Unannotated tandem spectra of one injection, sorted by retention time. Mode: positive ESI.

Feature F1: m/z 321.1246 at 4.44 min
{70.0645;414 84.0442;581 102.0537;448 121.0995;488 130.0300;701 190.0520;561 208.9426;428 321.1258;10000}

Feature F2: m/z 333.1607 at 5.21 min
{205.0787;821 221.1101;1248 283.1086;509 331.2082;870 333.1636;10000}

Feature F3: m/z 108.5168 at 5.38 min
{55.9336;4634 57.9336;6699 68.9927;1104 72.9360;3203 77.9976;6616 78.9981;6558 81.9361;2893 82.9952;2086 83.9961;2681 87.0029;8965 88.0031;10000 96.0072;1606 97.0085;3613 97.9999;1892}

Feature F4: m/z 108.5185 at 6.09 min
{55.9332;1978 57.9338;7441 72.9359;1223 77.9978;4348 78.9979;5483 81.9359;1304 82.9961;1356 83.9960;1577 87.0034;6797 88.0035;10000 93.0011;1094 96.0087;1052 97.0084;3955 97.9991;1631}

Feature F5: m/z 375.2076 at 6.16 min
{71.0850;534 90.0359;323 95.0836;249 98.0573;411 120.0767;239 130.0307;1439 132.0822;225 147.0910;277 221.1104;1265 375.2097;10000}

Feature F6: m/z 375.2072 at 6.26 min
{71.0473;438 79.0537;387 90.0360;682 95.0833;540 130.0311;1211 160.0992;352 221.1094;2593 222.1135;466 355.2612;728 356.2682;352 375.2091;10000}

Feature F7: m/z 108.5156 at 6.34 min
{55.9333;1647 57.9335;7363 72.9368;1132 77.9977;3621 78.9980;6538 79.9961;720 81.9367;838 82.9957;1852 83.9958;2720 87.0031;5332 88.0032;10000 96.0074;1086 97.0078;4055 97.9998;1997}

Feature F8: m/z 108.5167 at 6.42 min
{55.9332;2013 57.9337;7114 72.9358;1349 77.9976;2949 78.9977;6074 81.9363;1285 82.9959;1289 83.9956;2983 87.0027;3508 88.0034;10000 89.0013;1064 96.0078;1055 97.0080;3894 97.9992;2839}

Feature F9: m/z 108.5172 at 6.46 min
{55.9333;2502 57.9337;8965 68.9924;1091 72.9361;1493 77.9976;3247 78.9977;8208 81.9356;1077 82.9955;1332 83.9952;2120 87.0024;4414 88.0028;10000 93.0016;1251 97.0087;5332 97.9996;2839}

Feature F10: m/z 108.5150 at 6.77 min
{55.9329;1207 57.9334;7217 59.9287;1242 77.9977;2406 78.9977;6978 82.9956;1248 83.9957;3005 87.0029;3794 88.0030;10000 89.0010;1521 93.0013;1118 97.0084;5386 97.9994;2512 98.9608;969}

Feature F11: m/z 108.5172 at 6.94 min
{55.9330;828 57.9337;6865 72.9360;946 77.9978;1586 78.9979;5796 79.9960;665 81.9353;703 82.9955;1025 83.9958;2502 87.0028;3337 88.0031;10000 89.0009;701 97.0085;3743 97.9990;2024}

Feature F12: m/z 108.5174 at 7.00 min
{57.9337;8252 59.9291;717 72.9362;754 77.9975;1943 78.9979;7236 83.9954;2220 87.0028;2905 88.0030;10000 89.0012;961 93.0007;811 96.0083;896 97.0085;4707 97.9987;2358 106.0138;767}

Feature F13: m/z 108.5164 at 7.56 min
{57.9336;8076 59.9292;766 77.9975;1126 78.9979;6504 79.9953;735 83.9957;3035 87.0030;1387 88.0032;10000 89.0010;1255 93.0011;1011 97.0082;4424 97.9990;2427 98.9607;591 106.0136;554}

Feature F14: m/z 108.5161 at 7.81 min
{55.9332;739 57.9334;8174 59.9294;681 77.9981;867 78.9978;6597 82.9957;546 83.9955;2338 87.0027;1505 88.0032;10000 89.0007;901 93.0013;1096 97.0085;4819 97.9993;2354 98.9603;684}

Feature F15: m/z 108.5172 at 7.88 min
{57.9335;4507 59.9290;513 69.9929;549 77.9975;1000 78.9979;6929 83.9957;2646 87.0030;1140 88.0032;10000 89.0015;999 93.0011;869 97.0085;4521 97.9987;2932 98.9601;814 106.0127;486}

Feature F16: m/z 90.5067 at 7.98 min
{54.9371;803 55.9332;803 57.9336;10000 59.9291;3882 72.9366;773 74.9369;729 74.9968;811 78.9980;1963 79.9959;602 81.9365;759 83.9958;1078 84.9409;624 87.0028;632 88.0027;2683}

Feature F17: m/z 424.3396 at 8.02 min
{60.0794;453 85.0267;4004 97.1022;435 109.1008;416 424.3425;10000}

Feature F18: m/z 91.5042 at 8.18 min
{57.9336;10000 59.9287;3840 65.9917;617 71.0283;1722 71.9399;922 72.9358;999 74.9950;732 78.9962;686 79.9962;678 80.0338;579 81.9366;945 84.0019;1699 88.0023;1943 89.0020;678}

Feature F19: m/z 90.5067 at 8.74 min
{54.9362;655 57.9337;10000 59.9290;4180 71.9392;479 74.9369;425 74.9968;635 75.9880;723 78.9976;1027 83.9966;668 84.9448;1040 85.9344;419 88.0030;1573 89.0001;797}

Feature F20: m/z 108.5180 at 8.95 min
{57.9336;7109 59.9293;776 78.9977;5674 79.9952;573 83.9956;2140 87.0029;625 88.0030;10000 89.0006;786 93.0007;963 97.0084;4231 97.9526;414 97.9989;2610 98.9604;575 106.0140;591}

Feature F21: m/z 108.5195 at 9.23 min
{57.9335;7900 59.9293;867 69.9929;414 78.9978;6338 79.9948;706 83.9955;2262 87.0031;480 88.0030;10000 89.0011;715 93.0007;817 97.0083;4746 97.9990;2209 98.9595;763 106.0143;660}

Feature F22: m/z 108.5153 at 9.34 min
{57.9336;7524 59.9293;744 69.9919;463 78.9979;6387 79.9950;721 83.9956;2024 88.0031;10000 89.0012;764 93.0011;1112 97.0086;4434 97.9516;420 97.9987;2822 98.9604;649 106.0135;668}

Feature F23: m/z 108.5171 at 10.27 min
{57.9335;8179 59.9288;599 74.9965;391 78.9977;7197 79.9951;424 83.9956;2656 88.0030;10000 89.0003;807 93.0012;1064 97.0085;4170 97.9992;2666 98.9602;544 98.9963;575 106.0137;797}

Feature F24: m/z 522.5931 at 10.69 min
{184.0732;340 270.3150;929 298.3453;1132 522.5974;10000}

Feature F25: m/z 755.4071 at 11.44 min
{146.9798;102 184.0726;2659 337.1043;10000 338.1077;1705 339.1111;200 365.1390;115 441.2993;127}

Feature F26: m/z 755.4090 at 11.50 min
{124.9983;125 146.9786;123 184.0728;1714 337.1042;10000 338.1086;2114 339.1091;172 441.2978;101}

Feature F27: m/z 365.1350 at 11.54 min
{57.0692;78 69.0679;72 88.0735;120 102.0902;66 105.0324;129 116.1071;56 164.0771;104 199.9640;94 243.0970;290 244.1046;55 284.2931;193 363.2900;58 365.1360;10000}

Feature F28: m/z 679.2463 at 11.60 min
{243.0996;189 261.1115;181 337.1045;5903 338.1076;814 365.1362;10000 366.1390;1689 367.1396;212 383.3174;164 407.3147;199 663.4636;112 677.4439;300}

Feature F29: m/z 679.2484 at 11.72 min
{243.0965;108 337.1042;5576 338.1079;944 339.1098;173 365.1362;10000 366.1393;2089 367.1426;171}

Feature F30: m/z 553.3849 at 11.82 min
{313.1801;2517 314.1844;492 337.1049;693 550.6312;818 551.3577;950 551.6332;742 553.3908;10000}

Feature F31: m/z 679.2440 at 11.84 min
{243.0992;215 337.1046;5537 338.1081;799 365.1362;10000 366.1389;1857 367.1404;211}

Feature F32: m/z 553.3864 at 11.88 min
{238.0974;284 313.1804;2216 314.1852;542 550.6298;406 553.3917;10000}

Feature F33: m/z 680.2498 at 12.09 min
{337.1041;4934 338.1065;873 339.1064;252 365.1359;10000 366.1399;2427 367.1404;385 678.4825;109}

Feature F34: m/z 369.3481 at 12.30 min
{81.0682;2910 93.0686;2250 95.0839;1689 105.0679;2220 109.0994;2180 119.0838;1859 121.1008;1455 135.1156;3069 147.1152;3618 161.1311;3186 175.1472;2227 366.1385;2742 367.1414;2490 369.3516;10000}

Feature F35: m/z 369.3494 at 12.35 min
{57.0690;1422 93.0678;1815 95.0845;4482 105.0691;2817 107.0842;1431 109.0997;2559 119.0839;2441 133.1010;1798 135.1157;2013 147.1153;4167 161.1312;2773 366.1383;2727 367.1393;1906 369.3513;10000}

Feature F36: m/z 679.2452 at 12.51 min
{243.0992;123 337.1039;5679 338.1071;867 365.1352;10000 366.1395;2195 367.1401;184}

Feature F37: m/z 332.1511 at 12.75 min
{77.0374;563 105.0323;4448 106.0355;400 149.0583;10000 150.0620;1107 151.0633;107}

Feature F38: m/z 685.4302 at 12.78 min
{338.1091;182 440.2070;150 496.2723;185 497.2743;222 665.4652;580 666.4658;255 685.4384;10000}

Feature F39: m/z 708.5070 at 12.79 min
{46.0645;844 365.1358;10000 366.1404;2462 383.1425;620 439.2045;1968 495.2673;9639 496.2698;2830 551.3279;5542 552.3318;2932 607.3932;2133 608.3950;1036 663.4556;3503 664.4590;1930 708.5132;7739}

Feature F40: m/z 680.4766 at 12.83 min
{337.1039;5581 338.1080;1041 365.1355;10000 366.1395;2617 439.2029;1763 440.2067;421 495.2661;5010 496.2697;1495 551.3298;2664 552.3334;826 607.3929;524 663.4554;4316 664.4602;2314 665.4594;420}

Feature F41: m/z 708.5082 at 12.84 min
{365.1347;10000 366.1407;2292 367.1395;589 439.2033;831 495.2665;4514 496.2685;1567 551.3304;2371 552.3338;897 553.3378;352 607.3935;1151 608.3956;405 663.4548;1879 664.4607;999 708.5131;4929}

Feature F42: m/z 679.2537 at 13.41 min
{243.0995;269 337.1046;4727 338.1069;1068 365.1359;10000 366.1401;2428 367.1438;183 495.2665;207}

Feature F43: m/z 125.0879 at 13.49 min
{42.0327;10000 83.0589;2463 95.0595;732 125.0879;1677}

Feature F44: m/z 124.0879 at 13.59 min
{42.0329;5938 66.0335;439 83.0592;1144 122.0956;817 124.0856;10000}

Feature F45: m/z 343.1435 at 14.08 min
{77.0370;818 100.0747;920 105.0324;10000 106.0353;1075 163.0742;7905 164.0773;899 341.2646;473}

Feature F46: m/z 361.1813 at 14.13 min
{46.0639;527 77.0367;539 91.0518;180 95.0477;163 105.0322;8320 106.0361;524 163.0743;10000 164.0779;1200 165.0804;159}

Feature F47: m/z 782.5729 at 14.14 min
{60.0804;196 86.0960;486 124.9992;173 137.1306;259 146.9812;1080 184.0724;10000 185.0762;409 365.1335;394 575.5073;333 597.4881;181 780.5566;587 782.5724;1515}

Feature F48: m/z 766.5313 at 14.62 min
{81.0687;2668 91.0530;2803 95.0845;3894 121.1001;2839 184.0721;7759 203.1787;2588 339.2885;5635 623.5037;2820 624.5076;2366 625.5192;7534 626.5231;4031 627.5345;2386 764.5222;3118 766.5391;10000}

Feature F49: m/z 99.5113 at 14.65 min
{57.9337;10000 59.9291;4939 74.9357;1672 76.9316;698 78.9976;4475 79.9962;1697 83.9955;1244 84.9442;785 84.9934;1218 88.0025;4424 89.0006;2700 93.0015;657 97.0085;3303 98.0013;1326}

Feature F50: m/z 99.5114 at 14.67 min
{56.9638;2288 57.9337;7202 59.9291;3103 61.0066;1082 70.0116;1093 74.9360;1831 78.9980;7876 79.0162;1696 79.9953;1768 83.9963;2996 88.0029;10000 89.0011;3430 97.0083;3208 98.0001;3293}

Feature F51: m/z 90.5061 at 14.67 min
{57.9336;10000 59.9290;3843 61.9264;520 65.9911;323 70.9894;244 74.9359;302 74.9967;481 78.9977;914 80.9392;262 83.9369;246 83.9956;569 84.9442;562 88.0029;2539 89.0011;1001}

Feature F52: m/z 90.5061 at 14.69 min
{57.9337;10000 59.9291;3149 61.9268;410 65.9913;459 74.9360;453 74.9969;537 78.9979;1639 79.9955;461 80.9392;493 83.9965;720 84.9438;435 86.9405;375 88.0031;2800 89.0015;764}

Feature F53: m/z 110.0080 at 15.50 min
{55.9333;3389 57.9337;895 68.9925;1311 72.9359;2537 77.9977;6714 78.9977;807 81.9362;2499 82.9954;3201 86.0054;499 87.0029;10000 88.0032;1208 96.0082;1703 97.0076;439 99.9467;1180}

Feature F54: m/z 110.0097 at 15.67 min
{55.9332;3381 57.9337;1115 68.9923;869 72.9358;2539 77.9975;6001 78.9977;730 81.9361;2152 82.9957;3257 86.0058;569 87.0030;10000 88.0034;1310 96.0080;1504 96.9997;720 99.9466;1078}

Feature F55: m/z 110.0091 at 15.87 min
{55.9331;3115 57.9336;1500 68.9923;1261 72.9357;2200 77.9975;6113 78.9982;1312 81.9363;2136 82.9952;2524 86.0051;891 87.0028;10000 88.0033;2047 96.0082;1769 96.9990;839 99.9465;976}

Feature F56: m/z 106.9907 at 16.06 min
{55.9334;3743 67.9938;544 68.9925;1166 71.9387;596 72.9355;1306 77.0007;640 77.9976;5205 81.9358;2112 81.9985;570 82.9962;1692 87.0028;10000 96.0084;2112 99.9470;1420}

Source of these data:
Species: Mus musculus
Instrument: impact II
Material: erythrocytes
Method: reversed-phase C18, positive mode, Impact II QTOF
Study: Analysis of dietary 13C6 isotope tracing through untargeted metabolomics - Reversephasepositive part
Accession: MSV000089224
